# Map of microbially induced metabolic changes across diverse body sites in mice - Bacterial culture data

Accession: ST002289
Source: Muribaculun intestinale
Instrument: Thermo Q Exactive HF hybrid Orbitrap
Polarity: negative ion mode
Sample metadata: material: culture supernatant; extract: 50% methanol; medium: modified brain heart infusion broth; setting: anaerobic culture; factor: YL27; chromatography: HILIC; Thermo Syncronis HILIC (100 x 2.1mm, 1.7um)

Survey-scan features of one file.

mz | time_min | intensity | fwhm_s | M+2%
372.818 | 6.65 | 2.6e4 | 2 | -
92.920 | 6.65 | 1.9e4 | 6 | -
424.832 | 6.65 | 1.7e4 | 2 | -
186.917 | 6.65 | 1.7e4 | 4 | -
438.808 | 6.65 | 1.7e4 | 2 | -
146.964 | 6.65 | 1.4e4 | 2 | -
168.875 | 6.65 | 1.3e4 | 4 | -
250.883 | 6.65 | 1.1e4 | 7 | -
178.903 | 6.65 | 1.0e4 | 8 | -
136.909 | 6.66 | 8.3e4 | 18 | -
125.873 | 6.66 | 8.3e4 | 8 | -
219.844 | 6.66 | 6.8e4 | 4 | -
247.111 | 6.66 | 6.6e4 | 4 | -
92.944 | 6.66 | 6.2e4 | 2 | -
292.805 | 6.66 | 5.6e4 | 13 | -
127.870 | 6.66 | 5.0e4 | 8 | -
236.844 | 6.66 | 4.4e4 | 13 | -
94.942 | 6.66 | 4.1e4 | 2 | -
296.799 | 6.66 | 3.5e4 | 14 | -
102.937 | 6.66 | 3.0e4 | 5 | -
355.161 | 6.66 | 2.3e4 | 5 | -
310.776 | 6.66 | 1.7e4 | 12 | -
213.888 | 6.66 | 1.7e4 | 2 | -
320.805 | 6.66 | 1.2e4 | 14 | -
136.894 | 6.66 | 1.2e4 | 4 | -
179.840 | 6.67 | 1.0e5 | 5 | -
181.837 | 6.67 | 1.0e5 | 4 | -
442.675 | 6.67 | 7.9e4 | 10 | -
209.833 | 6.67 | 6.4e4 | 8 | -
253.826 | 6.67 | 5.8e4 | 3 | -
258.817 | 6.67 | 4.3e4 | 3 | -
256.820 | 6.67 | 4.3e4 | 4 | -
221.841 | 6.67 | 3.7e4 | 4 | -
440.678 | 6.67 | 3.2e4 | 10 | -
574.566 | 6.67 | 3.1e4 | 10 | -
161.849 | 6.67 | 2.5e4 | 7 | -
636.518 | 6.67 | 1.7e4 | 8 | -
321.074 | 6.67 | 1.7e4 | 13 | -
492.594 | 6.67 | 1.7e4 | 5 | -
564.583 | 6.67 | 1.7e4 | 10 | -
497.675 | 6.67 | 1.6e4 | 2 | -
105.957 | 6.67 | 1.6e4 | 4 | -
265.850 | 6.67 | 1.6e4 | 3 | -
338.710 | 6.67 | 1.3e4 | 7 | -
472.625 | 6.67 | 1.3e4 | 7 | -
203.843 | 6.67 | 1.2e4 | 7 | -
160.827 | 6.67 | 1.1e4 | 5 | -
94.918 | 6.67 | 1.1e4 | 6 | -
300.747 | 6.68 | 1.1e5 | 7 | -
400.690 | 6.68 | 1.1e5 | 8 | -
322.072 | 6.68 | 1.0e5 | 13 | -
460.646 | 6.68 | 9.4e4 | 8 | -
228.812 | 6.68 | 9.2e4 | 8 | -
444.672 | 6.68 | 8.9e4 | 10 | -
458.649 | 6.68 | 8.5e4 | 8 | -
462.643 | 6.68 | 7.4e4 | 8 | -
346.726 | 6.68 | 6.7e4 | 8 | -
502.630 | 6.68 | 6.6e4 | 10 | -
358.706 | 6.68 | 6.4e4 | 8 | -
120.927 | 6.68 | 6.0e4 | 16 | -
398.693 | 6.68 | 5.5e4 | 8 | -
437.988 | 6.68 | 5.3e4 | 11 | -
416.664 | 6.68 | 4.8e4 | 8 | -
360.703 | 6.68 | 4.7e4 | 8 | -
534.578 | 6.68 | 4.6e4 | 8 | -
474.622 | 6.68 | 4.3e4 | 7 | -
166.834 | 6.68 | 4.1e4 | 4 | -
560.589 | 6.68 | 3.3e4 | 10 | -
321.078 | 6.68 | 3.2e4 | 14 | -
592.536 | 6.68 | 3.2e4 | 8 | -
183.834 | 6.68 | 2.8e4 | 4 | -
242.789 | 6.68 | 2.7e4 | 7 | -
391.137 | 6.68 | 2.5e4 | 3 | -
138.906 | 6.68 | 2.5e4 | 18 | -
220.797 | 6.68 | 2.4e4 | 8 | -
406.681 | 6.68 | 2.4e4 | 8 | -
448.666 | 6.68 | 2.4e4 | 10 | -
184.831 | 6.68 | 2.1e4 | 4 | -
390.708 | 6.68 | 2.1e4 | 10 | -
553.905 | 6.68 | 1.8e4 | 5 | -
336.713 | 6.68 | 1.8e4 | 5 | -
120.928 | 6.68 | 1.4e4 | 14 | -
652.492 | 6.68 | 1.4e4 | 7 | -
394.007 | 6.68 | 1.4e4 | 10 | -
434.635 | 6.68 | 1.3e4 | 5 | -
608.510 | 6.68 | 1.2e4 | 4 | -
434.761 | 6.68 | 1.1e4 | 3 | -
550.552 | 6.68 | 1.1e4 | 6 | -
490.722 | 6.68 | 1.0e4 | 4 | -
330.752 | 6.69 | 1.1e5 | 10 | -
518.604 | 6.69 | 8.0e4 | 8 | -
302.744 | 6.69 | 7.8e4 | 7 | -
388.711 | 6.69 | 7.8e4 | 10 | -
214.835 | 6.69 | 7.6e4 | 10 | -
404.684 | 6.69 | 6.9e4 | 8 | -
298.750 | 6.69 | 6.8e4 | 7 | -
170.854 | 6.69 | 6.1e4 | 8 | -
576.563 | 6.69 | 5.1e4 | 9 | -
500.633 | 6.69 | 4.9e4 | 10 | -
516.607 | 6.69 | 4.6e4 | 10 | -
476.620 | 6.69 | 4.4e4 | 8 | -
418.661 | 6.69 | 4.3e4 | 8 | -
420.658 | 6.69 | 3.2e4 | 7 | -
495.947 | 6.69 | 3.1e4 | 11 | -
594.534 | 6.69 | 3.0e4 | 5 | -
522.598 | 6.69 | 3.0e4 | 7 | -
580.557 | 6.69 | 2.9e4 | 10 | -
590.539 | 6.69 | 2.9e4 | 7 | -
536.575 | 6.69 | 2.8e4 | 7 | -
464.640 | 6.69 | 2.7e4 | 7 | -
182.834 | 6.69 | 2.4e4 | 5 | -
348.723 | 6.69 | 2.3e4 | 4 | -
218.800 | 6.69 | 2.3e4 | 9 | -
164.796 | 6.69 | 2.2e4 | 5 | -
177.859 | 6.69 | 1.8e4 | 3 | -
451.965 | 6.69 | 1.7e4 | 5 | -
497.944 | 6.69 | 1.4e4 | 10 | -
492.719 | 6.69 | 1.3e4 | 2 | -
316.721 | 6.69 | 1.3e4 | 7 | -
511.920 | 6.69 | 1.3e4 | 10 | -
638.515 | 6.69 | 1.2e4 | 7 | -
199.856 | 6.69 | 1.2e4 | 6 | -
478.148 | 6.69 | 1.2e4 | 3 | -
80.975 | 6.70 | 9.2e4 | 8 | -
382.719 | 6.70 | 5.7e4 | 8 | -
136.861 | 6.70 | 5.4e4 | 5 | -
82.972 | 6.70 | 4.2e4 | 9 | -
356.709 | 6.70 | 3.9e4 | 5 | -
478.617 | 6.70 | 3.3e4 | 8 | -
332.749 | 6.70 | 3.2e4 | 8 | -
163.846 | 6.70 | 2.6e4 | 8 | -
514.610 | 6.70 | 2.6e4 | 7 | -
362.700 | 6.70 | 2.4e4 | 7 | -
138.859 | 6.70 | 2.2e4 | 8 | -
230.809 | 6.70 | 2.1e4 | 6 | -
493.950 | 6.70 | 1.9e4 | 11 | -
290.765 | 6.70 | 1.8e4 | 8 | -
213.870 | 6.70 | 1.3e4 | 3 | -
211.873 | 6.70 | 1.3e4 | 7 | -
453.962 | 6.70 | 1.2e4 | 11 | -
170.855 | 6.70 | 1.2e4 | 4 | -
216.035 | 6.70 | 1.2e4 | 13 | -
288.767 | 6.71 | 1.0e5 | 8 | -
340.735 | 6.71 | 9.5e4 | 8 | -
378.033 | 6.71 | 9.3e4 | 12 | 73
520.601 | 6.71 | 5.4e4 | 10 | -
156.877 | 6.71 | 5.3e4 | 9 | -
221.902 | 6.71 | 4.6e4 | 10 | -
578.560 | 6.71 | 4.5e4 | 9 | -
112.897 | 6.71 | 4.3e4 | 8 | -
435.991 | 6.71 | 4.3e4 | 12 | -
274.791 | 6.71 | 4.1e4 | 10 | -
562.586 | 6.71 | 3.5e4 | 8 | -
164.874 | 6.71 | 2.8e4 | 8 | -
304.741 | 6.71 | 2.1e4 | 7 | -
180.859 | 6.71 | 2.1e4 | 7 | -
596.531 | 6.71 | 2.0e4 | 5 | -
336.168 | 6.71 | 1.7e4 | 10 | -
634.521 | 6.71 | 1.7e4 | 6 | -
408.722 | 6.71 | 1.4e4 | 12 | -
632.524 | 6.71 | 1.4e4 | 7 | -
178.858 | 6.71 | 1.3e4 | 5 | -
323.075 | 6.71 | 1.3e4 | 4 | -
620.544 | 6.71 | 1.1e4 | 4 | -
112.896 | 6.72 | 8.9e4 | 10 | -
532.581 | 6.72 | 2.8e4 | 8 | -
240.792 | 6.72 | 1.8e4 | 8 | -
159.844 | 6.72 | 1.6e4 | 7 | -
223.899 | 6.72 | 1.5e4 | 10 | -
694.476 | 6.72 | 1.3e4 | 5 | -
222.794 | 6.72 | 1.2e4 | 8 | -
422.655 | 6.72 | 1.1e4 | 5 | -
352.761 | 6.73 | 4.6e4 | 12 | -
504.627 | 6.73 | 4.1e4 | 10 | -
456.652 | 6.73 | 3.3e4 | 8 | -
521.184 | 6.73 | 2.3e4 | 4 | -
439.985 | 6.73 | 1.6e4 | 8 | -
197.756 | 6.73 | 1.6e4 | 5 | -
92.932 | 6.73 | 1.5e4 | 10 | -
480.614 | 6.73 | 1.5e4 | 5 | -
538.572 | 6.73 | 1.4e4 | 8 | -
94.931 | 6.73 | 1.2e4 | 6 | -
466.680 | 6.73 | 1.1e4 | 6 | -
94.929 | 6.73 | 1.1e4 | 7 | -
222.029 | 6.74 | 8.6e4 | 5 | -
289.943 | 6.74 | 8.5e4 | 6 | -
499.202 | 6.74 | 8.4e4 | 4 | -
94.942 | 6.74 | 6.3e4 | 5 | -
162.800 | 6.74 | 5.7e4 | 6 | -
291.940 | 6.74 | 4.4e4 | 6 | -
429.197 | 6.74 | 3.0e4 | 4 | -
215.867 | 6.74 | 3.0e4 | 8 | -
350.764 | 6.74 | 2.8e4 | 12 | -
224.026 | 6.74 | 2.5e4 | 5 | -
299.972 | 6.74 | 2.5e4 | 6 | -
506.624 | 6.74 | 2.3e4 | 9 | -
414.667 | 6.74 | 2.1e4 | 7 | -
117.019 | 6.74 | 2.0e4 | 11 | -
248.032 | 6.74 | 2.0e4 | 4 | -
324.912 | 6.74 | 1.8e4 | 4 | -
164.796 | 6.74 | 1.8e4 | 7 | -
257.113 | 6.74 | 1.5e4 | 4 | -
279.988 | 6.74 | 1.4e4 | 2 | -
238.841 | 6.74 | 1.3e4 | 14 | -
301.969 | 6.74 | 1.3e4 | 5 | -
398.739 | 6.74 | 1.2e4 | 8 | -
94.919 | 6.74 | 1.2e4 | 9 | -
96.939 | 6.74 | 1.1e4 | 10 | -
455.860 | 6.74 | 1.0e4 | 5 | -
92.944 | 6.75 | 9.3e4 | 5 | -
336.787 | 6.75 | 8.0e4 | 11 | -
160.880 | 6.75 | 6.6e4 | 5 | -
162.877 | 6.75 | 5.9e4 | 6 | -
200.047 | 6.75 | 2.4e4 | 5 | -
286.139 | 6.75 | 2.3e4 | 11 | -
558.592 | 6.75 | 2.2e4 | 10 | -
498.636 | 6.75 | 2.0e4 | 8 | -
326.909 | 6.75 | 1.8e4 | 4 | -
310.000 | 6.75 | 1.5e4 | 5 | -
650.495 | 6.75 | 1.3e4 | 7 | -
572.568 | 6.75 | 1.3e4 | 5 | -
279.108 | 6.76 | 7.7e4 | 6 | -
446.669 | 6.76 | 5.6e4 | 10 | -
183.847 | 6.76 | 4.7e4 | 5 | -
300.045 | 6.76 | 3.5e4 | 7 | -
354.758 | 6.76 | 2.8e4 | 12 | -
102.976 | 6.76 | 2.4e4 | 12 | -
174.864 | 6.76 | 2.3e4 | 14 | -
290.016 | 6.76 | 2.2e4 | 5 | -
147.044 | 6.76 | 2.1e4 | 5 | -
204.042 | 6.76 | 2.0e4 | 8 | -
397.244 | 6.76 | 1.8e4 | 21 | -
135.970 | 6.76 | 1.6e4 | 4 | -
176.889 | 6.76 | 1.4e4 | 14 | -
414.713 | 6.76 | 1.3e4 | 7 | -
450.706 | 6.76 | 1.1e4 | 8 | -
177.912 | 6.76 | 1.1e4 | 4 | -
57.975 | 6.77 | 6.4e4 | 3 | -
300.119 | 6.77 | 5.3e4 | 4 | -
234.847 | 6.77 | 4.4e4 | 14 | -
336.095 | 6.77 | 1.9e4 | 4 | -
259.082 | 6.77 | 1.8e4 | 6 | -
382.027 | 6.77 | 1.4e4 | 11 | -
356.755 | 6.77 | 1.1e4 | 10 | -
84.009 | 6.78 | 3.1e4 | 12 | -
341.145 | 6.78 | 2.0e4 | 4 | -
130.874 | 6.78 | 1.2e4 | 8 | -
112.962 | 6.79 | 3.9e4 | 5 | -
489.270 | 6.79 | 2.2e4 | 7 | -
468.677 | 6.79 | 1.9e4 | 9 | -
456.698 | 6.79 | 1.6e4 | 7 | -
618.547 | 6.79 | 1.1e4 | 3 | -
512.659 | 6.79 | 1.0e4 | 8 | -
294.802 | 6.81 | 7.8e4 | 13 | -
222.867 | 6.81 | 7.8e4 | 14 | -
94.907 | 6.81 | 6.2e4 | 7 | -
334.790 | 6.81 | 5.0e4 | 12 | -
338.784 | 6.81 | 4.8e4 | 12 | -
394.745 | 6.81 | 4.2e4 | 9 | -
396.742 | 6.81 | 3.5e4 | 9 | -
410.719 | 6.81 | 3.3e4 | 9 | -
366.178 | 6.81 | 3.1e4 | 5 | -
237.100 | 6.81 | 3.1e4 | 4 | -
372.818 | 6.81 | 3.0e4 | 10 | -
348.812 | 6.81 | 2.9e4 | 8 | -
452.704 | 6.81 | 2.3e4 | 9 | -
556.312 | 6.81 | 2.3e4 | 9 | -
454.701 | 6.81 | 2.2e4 | 11 | -
412.716 | 6.81 | 2.1e4 | 9 | -
392.748 | 6.81 | 2.0e4 | 10 | -
340.781 | 6.81 | 1.8e4 | 11 | -
470.674 | 6.81 | 1.8e4 | 12 | -
364.786 | 6.81 | 1.4e4 | 9 | -
368.175 | 6.81 | 1.2e4 | 4 | -
464.729 | 6.81 | 1.2e4 | 6 | -
379.036 | 6.81 | 1.1e4 | 3 | -
448.017 | 6.81 | 1.1e4 | 8 | -
422.745 | 6.81 | 1.1e4 | 8 | -
330.202 | 6.82 | 5.1e4 | 6 | -
344.818 | 6.82 | 4.5e4 | 8 | -
404.774 | 6.82 | 2.7e4 | 7 | -
282.822 | 6.82 | 2.5e4 | 10 | -
406.771 | 6.82 | 2.1e4 | 6 | -
420.748 | 6.82 | 1.8e4 | 9 | -
402.777 | 6.82 | 1.8e4 | 7 | -
462.732 | 6.82 | 1.7e4 | 7 | -
455.189 | 6.82 | 1.6e4 | 3 | -
290.927 | 6.82 | 1.4e4 | 3 | -
324.019 | 6.82 | 1.3e4 | 10 | -
446.020 | 6.82 | 1.2e4 | 11 | -
374.990 | 6.82 | 1.2e4 | 5 | -
396.972 | 6.82 | 1.1e4 | 4 | -
528.633 | 6.82 | 1.0e4 | 3 | -
315.035 | 6.83 | 6.9e4 | 4 | -
346.815 | 6.83 | 6.7e4 | 7 | -
417.216 | 6.83 | 6.5e4 | 6 | -
302.834 | 6.83 | 6.2e4 | 9 | -
244.876 | 6.83 | 5.5e4 | 8 | -
453.192 | 6.83 | 4.1e4 | 4 | -
337.017 | 6.83 | 3.5e4 | 5 | -
235.108 | 6.83 | 3.4e4 | 6 | -
119.946 | 6.83 | 2.5e4 | 14 | -
317.032 | 6.83 | 2.2e4 | 5 | -
325.064 | 6.83 | 2.1e4 | 7 | -
146.982 | 6.83 | 2.1e4 | 18 | -
460.230 | 6.83 | 1.9e4 | 12 | -
416.800 | 6.83 | 1.6e4 | 8 | -
633.323 | 6.83 | 1.6e4 | 12 | -
74.962 | 6.83 | 1.5e4 | 11 | -
164.909 | 6.83 | 1.5e4 | 12 | -
372.993 | 6.83 | 1.3e4 | 4 | -
168.875 | 6.83 | 1.1e4 | 7 | -
339.014 | 6.83 | 1.1e4 | 5 | -
478.706 | 6.83 | 1.1e4 | 8 | -
128.878 | 6.84 | 9.6e4 | 6 | -
257.956 | 6.84 | 9.2e4 | 3 | -
356.844 | 6.84 | 6.8e4 | 8 | -
354.847 | 6.84 | 6.5e4 | 8 | -
290.854 | 6.84 | 6.2e4 | 8 | -
113.007 | 6.84 | 5.6e4 | 12 | -
304.831 | 6.84 | 5.5e4 | 9 | -
314.860 | 6.84 | 4.8e4 | 10 | -
441.187 | 6.84 | 4.4e4 | 5 | -
246.873 | 6.84 | 3.8e4 | 11 | -
419.205 | 6.84 | 3.6e4 | 4 | -
370.821 | 6.84 | 3.2e4 | 8 | -
412.806 | 6.84 | 2.9e4 | 6 | -
279.058 | 6.84 | 2.6e4 | 8 | -
306.828 | 6.84 | 2.2e4 | 9 | -
358.841 | 6.84 | 2.2e4 | 8 | -
472.761 | 6.84 | 1.7e4 | 7 | -
428.779 | 6.84 | 1.5e4 | 6 | -
394.975 | 6.84 | 1.4e4 | 5 | -
443.184 | 6.84 | 1.4e4 | 5 | -
322.152 | 6.84 | 1.3e4 | 4 | -
141.967 | 6.84 | 1.3e4 | 10 | -
426.828 | 6.84 | 1.2e4 | 6 | -
318.808 | 6.84 | 1.2e4 | 9 | -
328.837 | 6.84 | 1.2e4 | 10 | -
124.885 | 6.84 | 1.1e4 | 5 | -
329.126 | 6.84 | 1.0e4 | 4 | -
265.987 | 6.85 | 1.0e5 | 7 | -
217.029 | 6.85 | 6.8e4 | 5 | -
188.045 | 6.85 | 6.1e4 | 5 | -
351.076 | 6.85 | 2.4e4 | 2 | -
190.042 | 6.85 | 2.2e4 | 4 | -
112.992 | 6.85 | 1.4e4 | 11 | -
392.006 | 6.85 | 1.1e4 | 8 | -
283.163 | 6.86 | 9.8e4 | 2 | -
459.226 | 6.86 | 9.2e4 | 12 | -
112.963 | 6.86 | 7.2e4 | 6 | -
364.197 | 6.86 | 6.6e4 | 2 | -
293.149 | 6.86 | 5.0e4 | 7 | -
310.149 | 6.86 | 4.1e4 | 3 | -
296.064 | 6.86 | 3.7e4 | 7 | -
451.215 | 6.86 | 3.6e4 | 5 | -
424.832 | 6.86 | 3.5e4 | 7 | -
267.985 | 6.86 | 3.4e4 | 8 | -
422.834 | 6.86 | 3.3e4 | 7 | -
179.055 | 6.86 | 2.8e4 | 13 | -
414.803 | 6.86 | 2.8e4 | 6 | -
232.896 | 6.86 | 2.8e4 | 10 | -
170.079 | 6.86 | 2.7e4 | 2 | -
300.883 | 6.86 | 2.3e4 | 9 | -
390.059 | 6.86 | 2.1e4 | 13 | -
430.776 | 6.86 | 1.9e4 | 8 | -
438.808 | 6.86 | 1.8e4 | 9 | -
480.793 | 6.86 | 1.8e4 | 6 | -
318.119 | 6.86 | 1.6e4 | 2 | -
482.790 | 6.86 | 1.5e4 | 6 | -
306.844 | 6.86 | 1.2e4 | 7 | -
509.174 | 6.86 | 1.2e4 | 3 | -
374.831 | 6.86 | 1.1e4 | 8 | -
242.100 | 6.86 | 1.1e4 | 5 | -
488.735 | 6.86 | 1.1e4 | 5 | -
104.933 | 6.86 | 1.0e4 | 12 | -
280.112 | 6.86 | 1.0e4 | 8 | -
312.863 | 6.87 | 7.5e4 | 8 | -
388.062 | 6.87 | 5.2e4 | 19 | -
286.176 | 6.87 | 4.1e4 | 8 | -
380.850 | 6.87 | 3.6e4 | 8 | -
440.805 | 6.87 | 2.1e4 | 7 | -
415.200 | 6.87 | 1.5e4 | 17 | -
492.819 | 6.87 | 1.4e4 | 7 | -
508.792 | 6.87 | 1.3e4 | 7 | -
506.795 | 6.87 | 1.2e4 | 6 | -
111.020 | 6.88 | 6.4e4 | 5 | -
155.009 | 6.88 | 5.9e4 | 5 | -
150.055 | 6.88 | 2.0e4 | 21 | -
364.876 | 6.89 | 1.1e5 | 8 | -
366.873 | 6.89 | 7.0e4 | 8 | -
432.863 | 6.89 | 5.5e4 | 7 | -
157.870 | 6.89 | 4.3e4 | 5 | -
434.860 | 6.89 | 4.0e4 | 7 | -
586.239 | 6.89 | 2.8e4 | 10 | -
382.847 | 6.89 | 2.6e4 | 9 | -
256.901 | 6.89 | 2.6e4 | 10 | -
159.869 | 6.89 | 2.2e4 | 3 | -
490.822 | 6.89 | 1.8e4 | 7 | -
247.111 | 6.89 | 1.7e4 | 9 | -
